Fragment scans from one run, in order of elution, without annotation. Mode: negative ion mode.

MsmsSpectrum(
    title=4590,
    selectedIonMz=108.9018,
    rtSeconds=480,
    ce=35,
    mz=np.array([97.4535, 51.0998, 88.5114, 79.8015, 65.9951, 90.0800, 67.3141, 70.1420, 85.7949, 66.4343]),
    I=np.array([100, 87, 86, 86, 83, 82, 80, 80, 79, 74])
)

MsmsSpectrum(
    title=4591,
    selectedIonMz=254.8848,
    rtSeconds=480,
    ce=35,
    mz=np.array([59.0135, 116.9718, 156.9902]),
    I=np.array([100, 5, 4])
)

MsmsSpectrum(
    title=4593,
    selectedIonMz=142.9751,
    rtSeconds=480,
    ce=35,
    mz=np.array([59.0135, 80.9162, 60.0168, 99.0058, 61.0176]),
    I=np.array([100, 6, 4, 4, 4])
)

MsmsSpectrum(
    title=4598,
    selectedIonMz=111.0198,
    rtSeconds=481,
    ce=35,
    mz=np.array([111.0196, 105.4266, 101.8202, 55.8888, 65.3160, 76.1759]),
    I=np.array([100, 52, 51, 51, 51, 50])
)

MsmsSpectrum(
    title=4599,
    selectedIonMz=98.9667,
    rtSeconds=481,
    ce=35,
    mz=np.array([59.0135, 60.9926, 71.5927, 62.2052, 90.1231]),
    I=np.array([100, 68, 19, 19, 19])
)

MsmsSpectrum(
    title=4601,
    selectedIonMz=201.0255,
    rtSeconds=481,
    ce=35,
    mz=np.array([59.0135, 166.9252, 64.9226, 56.0691, 61.9228]),
    I=np.array([100, 18, 15, 15, 13])
)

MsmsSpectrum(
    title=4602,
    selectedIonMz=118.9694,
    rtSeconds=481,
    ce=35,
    mz=np.array([59.0135]),
    I=np.array([100])
)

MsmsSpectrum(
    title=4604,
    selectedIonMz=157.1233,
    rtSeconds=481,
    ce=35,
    mz=np.array([59.0135]),
    I=np.array([100])
)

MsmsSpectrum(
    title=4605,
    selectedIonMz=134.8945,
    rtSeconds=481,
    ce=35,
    mz=np.array([134.8941, 99.9252, 59.0135, 70.0074, 89.9417]),
    I=np.array([100, 94, 57, 34, 32])
)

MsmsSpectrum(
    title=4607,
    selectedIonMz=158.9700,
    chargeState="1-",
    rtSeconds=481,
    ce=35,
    mz=np.array([59.0135, 61.0176, 60.0167]),
    I=np.array([100, 6, 4])
)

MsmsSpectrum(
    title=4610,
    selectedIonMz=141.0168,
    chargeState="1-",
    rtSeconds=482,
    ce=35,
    mz=np.array([59.0135]),
    I=np.array([100])
)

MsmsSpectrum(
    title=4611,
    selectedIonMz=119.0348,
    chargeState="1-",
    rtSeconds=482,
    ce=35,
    mz=np.array([59.0135]),
    I=np.array([100])
)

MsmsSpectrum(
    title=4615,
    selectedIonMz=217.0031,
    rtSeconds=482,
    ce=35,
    mz=np.array([59.0135, 174.9916, 155.8002, 57.0643]),
    I=np.array([100, 33, 8, 7])
)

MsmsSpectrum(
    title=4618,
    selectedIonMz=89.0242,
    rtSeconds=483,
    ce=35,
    mz=np.array([89.0239, 79.7970, 53.3380]),
    I=np.array([100, 37, 35])
)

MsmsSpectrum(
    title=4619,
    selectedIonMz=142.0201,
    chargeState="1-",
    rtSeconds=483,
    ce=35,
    mz=np.array([59.0135, 60.0168]),
    I=np.array([100, 21])
)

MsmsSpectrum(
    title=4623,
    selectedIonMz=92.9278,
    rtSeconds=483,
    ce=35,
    mz=np.array([65.0140, 74.3753, 87.0055, 61.8742, 65.1137, 86.7995]),
    I=np.array([100, 84, 68, 63, 62, 60])
)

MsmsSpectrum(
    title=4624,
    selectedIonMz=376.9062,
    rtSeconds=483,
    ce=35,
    mz=np.array([59.0135, 141.0162, 321.6648, 301.9840, 296.7885, 66.0051, 256.7733, 78.8692, 157.8681]),
    I=np.array([100, 57, 20, 19, 17, 17, 17, 16, 15])
)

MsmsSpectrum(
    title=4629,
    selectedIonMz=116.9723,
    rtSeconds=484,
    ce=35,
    mz=np.array([59.0134, 73.0289, 99.9254, 63.0513]),
    I=np.array([100, 89, 66, 31])
)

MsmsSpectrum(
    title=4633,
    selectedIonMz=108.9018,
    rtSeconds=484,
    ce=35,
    mz=np.array([78.3342, 52.3964, 75.8751, 52.6848, 54.1155]),
    I=np.array([100, 87, 87, 73, 71])
)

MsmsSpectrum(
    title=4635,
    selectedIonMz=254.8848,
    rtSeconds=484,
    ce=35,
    mz=np.array([59.0135, 156.9899, 116.9718, 191.1716, 230.0489]),
    I=np.array([100, 6, 4, 4, 3])
)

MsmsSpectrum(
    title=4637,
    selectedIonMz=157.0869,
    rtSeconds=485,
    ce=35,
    mz=np.array([59.0135]),
    I=np.array([100])
)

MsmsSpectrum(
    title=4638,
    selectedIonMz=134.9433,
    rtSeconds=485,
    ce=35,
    mz=np.array([59.0135, 130.1280]),
    I=np.array([100, 74])
)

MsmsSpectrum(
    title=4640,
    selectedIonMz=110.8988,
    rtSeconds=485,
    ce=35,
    mz=np.array([97.7756, 103.9125, 69.5427, 102.9558, 51.3445, 50.7431]),
    I=np.array([100, 87, 87, 86, 81, 76])
)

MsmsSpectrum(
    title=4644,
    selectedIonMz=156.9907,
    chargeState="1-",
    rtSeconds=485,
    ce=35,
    mz=np.array([59.0135]),
    I=np.array([100])
)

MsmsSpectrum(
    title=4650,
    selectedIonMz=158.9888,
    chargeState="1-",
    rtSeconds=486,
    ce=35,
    mz=np.array([59.0135, 61.0175]),
    I=np.array([100, 5])
)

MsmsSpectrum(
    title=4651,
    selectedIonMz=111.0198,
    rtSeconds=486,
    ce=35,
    mz=np.array([111.0195, 63.1903, 55.5507, 69.0203, 63.7077, 53.0183]),
    I=np.array([100, 70, 67, 64, 60, 60])
)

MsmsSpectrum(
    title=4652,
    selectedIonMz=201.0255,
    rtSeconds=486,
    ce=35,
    mz=np.array([59.0134, 169.1286, 110.0083, 75.9407, 63.0901, 148.0680, 115.8558, 75.9041]),
    I=np.array([100, 16, 15, 14, 14, 14, 12, 12])
)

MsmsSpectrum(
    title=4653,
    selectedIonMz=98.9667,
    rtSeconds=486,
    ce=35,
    mz=np.array([59.0135, 60.9926, 59.0150, 65.9912]),
    I=np.array([100, 65, 24, 15])
)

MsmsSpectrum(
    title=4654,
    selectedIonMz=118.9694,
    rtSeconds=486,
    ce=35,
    mz=np.array([59.0135]),
    I=np.array([100])
)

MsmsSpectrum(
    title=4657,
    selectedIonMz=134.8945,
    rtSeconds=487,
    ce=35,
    mz=np.array([134.8940, 59.0133, 94.8627, 99.9253, 107.0358, 117.0217]),
    I=np.array([100, 63, 41, 38, 32, 28])
)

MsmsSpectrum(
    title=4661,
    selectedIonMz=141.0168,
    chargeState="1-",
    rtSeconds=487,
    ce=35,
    mz=np.array([59.0135]),
    I=np.array([100])
)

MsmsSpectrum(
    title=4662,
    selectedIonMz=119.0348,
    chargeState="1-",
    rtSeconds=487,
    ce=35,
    mz=np.array([59.0135]),
    I=np.array([100])
)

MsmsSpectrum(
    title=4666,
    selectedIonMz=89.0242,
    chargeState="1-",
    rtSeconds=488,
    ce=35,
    mz=np.array([89.0237, 85.8731, 53.5393, 51.8513]),
    I=np.array([100, 34, 33, 32])
)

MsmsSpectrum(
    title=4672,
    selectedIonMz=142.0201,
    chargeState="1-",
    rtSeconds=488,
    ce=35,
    mz=np.array([59.0135, 60.0168]),
    I=np.array([100, 20])
)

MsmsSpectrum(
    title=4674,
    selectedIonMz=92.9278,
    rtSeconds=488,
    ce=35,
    mz=np.array([65.0140, 59.0134, 64.0062, 65.9978]),
    I=np.array([100, 68, 56, 42])
)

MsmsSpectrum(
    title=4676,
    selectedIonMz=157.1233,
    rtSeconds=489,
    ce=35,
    mz=np.array([59.0135]),
    I=np.array([100])
)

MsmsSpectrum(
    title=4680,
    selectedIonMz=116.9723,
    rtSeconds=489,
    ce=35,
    mz=np.array([59.0134, 73.0292, 99.9253, 53.9557, 68.9453]),
    I=np.array([100, 60, 52, 28, 26])
)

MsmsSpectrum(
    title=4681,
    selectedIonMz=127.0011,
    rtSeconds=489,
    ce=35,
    mz=np.array([59.0135, 93.2655, 64.5468, 87.1200, 77.0756, 50.8856, 82.6894, 77.2207]),
    I=np.array([100, 7, 7, 7, 7, 6, 6, 6])
)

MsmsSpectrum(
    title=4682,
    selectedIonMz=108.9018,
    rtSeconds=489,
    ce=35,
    mz=np.array([51.8321, 60.6872, 55.4119]),
    I=np.array([100, 98, 95])
)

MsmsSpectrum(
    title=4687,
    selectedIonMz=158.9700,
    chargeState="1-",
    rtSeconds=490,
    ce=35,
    mz=np.array([59.0135, 61.0176, 60.0168]),
    I=np.array([100, 4, 3])
)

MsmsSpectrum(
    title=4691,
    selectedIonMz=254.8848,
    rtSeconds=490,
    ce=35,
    mz=np.array([59.0135, 116.9719, 156.9902]),
    I=np.array([100, 5, 5])
)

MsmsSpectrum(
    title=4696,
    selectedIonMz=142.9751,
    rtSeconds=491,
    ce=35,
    mz=np.array([59.0135, 60.0168, 61.0175, 80.9164]),
    I=np.array([100, 4, 3, 3])
)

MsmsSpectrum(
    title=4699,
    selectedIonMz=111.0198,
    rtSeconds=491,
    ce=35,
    mz=np.array([111.0194, 103.4977, 54.2725, 76.0699, 57.7523, 53.2134, 55.6087]),
    I=np.array([100, 41, 39, 38, 36, 35, 35])
)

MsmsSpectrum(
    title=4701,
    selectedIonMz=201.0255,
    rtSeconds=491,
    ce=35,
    mz=np.array([59.0135, 77.0235, 145.1360, 101.9296, 125.0880]),
    I=np.array([100, 15, 13, 12, 12])
)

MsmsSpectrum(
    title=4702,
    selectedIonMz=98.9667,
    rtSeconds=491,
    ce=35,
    mz=np.array([59.0135, 60.9928, 51.0805, 71.8914, 69.0628]),
    I=np.array([100, 95, 27, 20, 17])
)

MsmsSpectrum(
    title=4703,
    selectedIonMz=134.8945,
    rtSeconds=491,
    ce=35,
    mz=np.array([134.8940, 59.0134, 99.9254, 107.0360, 115.9626, 77.0069, 92.0249]),
    I=np.array([100, 54, 38, 29, 27, 26, 22])
)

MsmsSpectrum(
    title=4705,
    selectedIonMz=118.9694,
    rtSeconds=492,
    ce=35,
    mz=np.array([59.0135]),
    I=np.array([100])
)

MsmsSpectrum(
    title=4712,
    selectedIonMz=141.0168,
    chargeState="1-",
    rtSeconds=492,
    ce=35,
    mz=np.array([59.0135]),
    I=np.array([100])
)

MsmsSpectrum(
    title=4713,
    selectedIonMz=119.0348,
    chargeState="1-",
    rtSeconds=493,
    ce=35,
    mz=np.array([59.0135]),
    I=np.array([100])
)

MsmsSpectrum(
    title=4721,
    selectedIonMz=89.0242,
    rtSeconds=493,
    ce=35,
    mz=np.array([89.0239, 61.0088, 81.9483, 57.9400]),
    I=np.array([100, 38, 36, 36])
)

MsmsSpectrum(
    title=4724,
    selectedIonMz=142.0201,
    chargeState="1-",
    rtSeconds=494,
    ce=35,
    mz=np.array([59.0135, 60.0169, 69.0541, 90.0818]),
    I=np.array([100, 18, 4, 3])
)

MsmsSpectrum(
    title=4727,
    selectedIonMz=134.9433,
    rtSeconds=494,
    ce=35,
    mz=np.array([59.0134, 57.9798, 70.9748]),
    I=np.array([100, 30, 29])
)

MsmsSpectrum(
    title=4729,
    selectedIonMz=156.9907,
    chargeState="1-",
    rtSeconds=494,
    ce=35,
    mz=np.array([59.0135]),
    I=np.array([100])
)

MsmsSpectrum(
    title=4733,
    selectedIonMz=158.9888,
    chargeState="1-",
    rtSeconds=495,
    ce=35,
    mz=np.array([59.0135, 61.0176]),
    I=np.array([100, 5])
)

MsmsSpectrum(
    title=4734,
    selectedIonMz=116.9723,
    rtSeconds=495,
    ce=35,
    mz=np.array([59.0134, 99.9252, 73.0288, 75.0082]),
    I=np.array([100, 65, 45, 44])
)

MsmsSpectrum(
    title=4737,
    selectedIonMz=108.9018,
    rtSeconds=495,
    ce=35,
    mz=np.array([70.8739, 70.0464, 53.6544, 87.1094, 53.2672, 52.9813, 60.4069, 81.8127, 58.8653]),
    I=np.array([100, 97, 89, 84, 84, 80, 78, 78, 76])
)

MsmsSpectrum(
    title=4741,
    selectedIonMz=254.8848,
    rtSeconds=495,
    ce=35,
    mz=np.array([59.0135, 116.9720, 156.9904]),
    I=np.array([100, 4, 3])
)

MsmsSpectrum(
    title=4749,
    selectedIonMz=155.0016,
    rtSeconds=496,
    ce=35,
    mz=np.array([59.0135]),
    I=np.array([100])
)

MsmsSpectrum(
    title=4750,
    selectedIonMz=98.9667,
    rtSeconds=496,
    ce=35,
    mz=np.array([60.9928, 59.0134, 85.8178, 70.3185, 54.7136, 51.8955, 60.1223, 76.2817, 72.2391]),
    I=np.array([100, 86, 23, 21, 21, 20, 19, 19, 19])
)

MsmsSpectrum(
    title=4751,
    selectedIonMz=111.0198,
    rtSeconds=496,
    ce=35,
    mz=np.array([111.0194, 94.6528, 66.2851, 55.7509, 81.6525, 103.9029, 70.9155]),
    I=np.array([100, 49, 45, 43, 42, 39, 38])
)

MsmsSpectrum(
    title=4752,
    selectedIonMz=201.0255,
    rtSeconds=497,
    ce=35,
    mz=np.array([59.0135, 122.4020, 108.6865, 89.4252, 52.4887, 163.4228, 148.3644, 66.4006, 57.1046, 55.4120, 71.6207]),
    I=np.array([100, 14, 14, 13, 13, 13, 13, 12, 11, 11, 11])
)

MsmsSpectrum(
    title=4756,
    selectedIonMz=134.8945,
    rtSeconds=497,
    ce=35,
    mz=np.array([134.8939, 59.0134, 107.0358, 99.9255]),
    I=np.array([100, 73, 52, 39])
)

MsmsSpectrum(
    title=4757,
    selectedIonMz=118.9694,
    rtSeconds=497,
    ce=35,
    mz=np.array([59.0135]),
    I=np.array([100])
)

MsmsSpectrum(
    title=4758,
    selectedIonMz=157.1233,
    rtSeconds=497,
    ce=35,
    mz=np.array([59.0135]),
    I=np.array([100])
)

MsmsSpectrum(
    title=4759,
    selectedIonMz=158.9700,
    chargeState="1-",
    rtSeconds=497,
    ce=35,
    mz=np.array([59.0135, 61.0176, 60.0167]),
    I=np.array([100, 4, 4])
)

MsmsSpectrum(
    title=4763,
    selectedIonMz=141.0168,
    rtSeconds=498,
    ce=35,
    mz=np.array([59.0135]),
    I=np.array([100])
)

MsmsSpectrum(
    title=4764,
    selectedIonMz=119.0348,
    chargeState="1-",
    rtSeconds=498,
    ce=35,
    mz=np.array([59.0135]),
    I=np.array([100])
)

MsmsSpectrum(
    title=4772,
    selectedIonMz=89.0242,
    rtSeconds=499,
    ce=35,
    mz=np.array([89.0240, 55.6855, 73.6742, 80.8151, 59.1015, 64.4999, 65.8662, 56.4380]),
    I=np.array([100, 52, 51, 51, 49, 48, 48, 43])
)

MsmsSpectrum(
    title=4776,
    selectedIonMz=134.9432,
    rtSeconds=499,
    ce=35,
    mz=np.array([59.0134, 99.9253, 69.0170]),
    I=np.array([100, 55, 31])
)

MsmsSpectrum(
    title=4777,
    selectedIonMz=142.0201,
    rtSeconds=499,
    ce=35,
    mz=np.array([59.0135, 60.0168, 68.9130, 88.0723]),
    I=np.array([100, 22, 3, 3])
)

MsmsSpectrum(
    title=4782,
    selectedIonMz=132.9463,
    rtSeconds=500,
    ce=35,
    mz=np.array([59.0135, 71.0134, 115.0032, 102.0783]),
    I=np.array([100, 44, 42, 17])
)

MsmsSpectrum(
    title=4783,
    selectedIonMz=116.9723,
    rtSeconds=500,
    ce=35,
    mz=np.array([59.0134, 73.0290, 99.9253, 60.0235, 52.9457, 109.0428]),
    I=np.array([100, 85, 50, 28, 27, 27])
)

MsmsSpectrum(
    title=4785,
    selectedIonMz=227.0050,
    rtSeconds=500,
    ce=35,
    mz=np.array([59.0135, 166.9832, 148.9724, 53.8952]),
    I=np.array([100, 21, 14, 6])
)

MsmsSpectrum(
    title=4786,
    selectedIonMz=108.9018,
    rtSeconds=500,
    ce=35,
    mz=np.array([75.4629, 53.1973, 90.0452, 66.3234, 65.5488, 56.6474, 72.5515]),
    I=np.array([100, 98, 94, 91, 91, 82, 80])
)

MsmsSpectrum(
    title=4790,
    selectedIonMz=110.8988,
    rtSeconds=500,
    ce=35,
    mz=np.array([108.9809, 97.9606, 66.0094]),
    I=np.array([100, 98, 92])
)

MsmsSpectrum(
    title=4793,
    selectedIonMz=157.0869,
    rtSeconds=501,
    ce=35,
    mz=np.array([59.0135]),
    I=np.array([100])
)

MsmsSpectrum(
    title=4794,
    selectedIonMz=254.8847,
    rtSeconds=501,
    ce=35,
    mz=np.array([59.0135]),
    I=np.array([100])
)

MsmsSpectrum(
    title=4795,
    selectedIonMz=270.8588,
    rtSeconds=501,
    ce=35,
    mz=np.array([149.9973, 59.0133, 149.9784, 182.0086, 149.9913]),
    I=np.array([100, 95, 77, 69, 62])
)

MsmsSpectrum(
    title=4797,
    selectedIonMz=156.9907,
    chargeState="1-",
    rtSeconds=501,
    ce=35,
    mz=np.array([59.0135]),
    I=np.array([100])
)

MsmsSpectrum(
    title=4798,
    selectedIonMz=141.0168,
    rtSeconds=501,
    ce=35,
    mz=np.array([59.0135]),
    I=np.array([100])
)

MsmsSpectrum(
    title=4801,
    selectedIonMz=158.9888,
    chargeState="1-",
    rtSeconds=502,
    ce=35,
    mz=np.array([59.0135, 61.0176, 60.0167]),
    I=np.array([100, 5, 3])
)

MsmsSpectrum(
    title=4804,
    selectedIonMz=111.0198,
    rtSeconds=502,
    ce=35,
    mz=np.array([111.0194, 77.7226, 83.9425, 60.3703, 72.2697, 75.9953, 70.4752, 70.8166]),
    I=np.array([100, 58, 58, 56, 56, 53, 52, 52])
)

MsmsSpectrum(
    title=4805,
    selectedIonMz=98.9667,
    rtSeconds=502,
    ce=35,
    mz=np.array([60.9927, 59.0134, 91.4224, 51.4845, 52.5320]),
    I=np.array([100, 55, 20, 20, 18])
)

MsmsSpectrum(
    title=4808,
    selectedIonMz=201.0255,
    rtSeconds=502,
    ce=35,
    mz=np.array([59.0135, 110.0461, 65.9583, 148.0983, 136.1252, 134.8528]),
    I=np.array([100, 13, 12, 12, 12, 11])
)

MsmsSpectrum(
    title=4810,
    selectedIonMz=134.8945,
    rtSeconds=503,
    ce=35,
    mz=np.array([134.8940, 99.9253, 59.0134, 103.1234]),
    I=np.array([100, 44, 31, 24])
)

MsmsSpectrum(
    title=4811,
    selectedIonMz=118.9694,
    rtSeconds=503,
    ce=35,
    mz=np.array([59.0135]),
    I=np.array([100])
)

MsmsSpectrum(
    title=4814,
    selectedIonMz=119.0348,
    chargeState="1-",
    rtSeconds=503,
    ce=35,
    mz=np.array([59.0135]),
    I=np.array([100])
)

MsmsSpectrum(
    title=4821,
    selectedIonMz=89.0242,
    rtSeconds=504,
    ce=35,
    mz=np.array([89.0238, 71.8426, 61.1570, 62.9744, 72.4081, 82.5292, 84.3650, 78.1274, 86.6045, 65.0297]),
    I=np.array([100, 35, 34, 34, 34, 34, 32, 31, 30, 28])
)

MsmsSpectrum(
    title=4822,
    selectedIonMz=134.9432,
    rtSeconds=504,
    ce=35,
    mz=np.array([59.0133, 63.0602, 71.0609, 56.0369]),
    I=np.array([100, 36, 31, 30])
)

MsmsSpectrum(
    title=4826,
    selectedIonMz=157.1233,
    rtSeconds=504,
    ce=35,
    mz=np.array([59.0135]),
    I=np.array([100])
)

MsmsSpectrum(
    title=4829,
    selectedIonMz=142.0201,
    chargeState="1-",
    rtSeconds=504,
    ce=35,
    mz=np.array([59.0135, 60.0168, 121.7690, 62.7907, 51.2519, 64.3084, 63.5978]),
    I=np.array([100, 23, 4, 3, 3, 3, 3])
)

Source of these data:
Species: Vibrio cholerae
Mass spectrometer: Thermo Fusion Orbitrap
Method: hilic neg
Material: bacterial cells
Strain: N16961 background
Run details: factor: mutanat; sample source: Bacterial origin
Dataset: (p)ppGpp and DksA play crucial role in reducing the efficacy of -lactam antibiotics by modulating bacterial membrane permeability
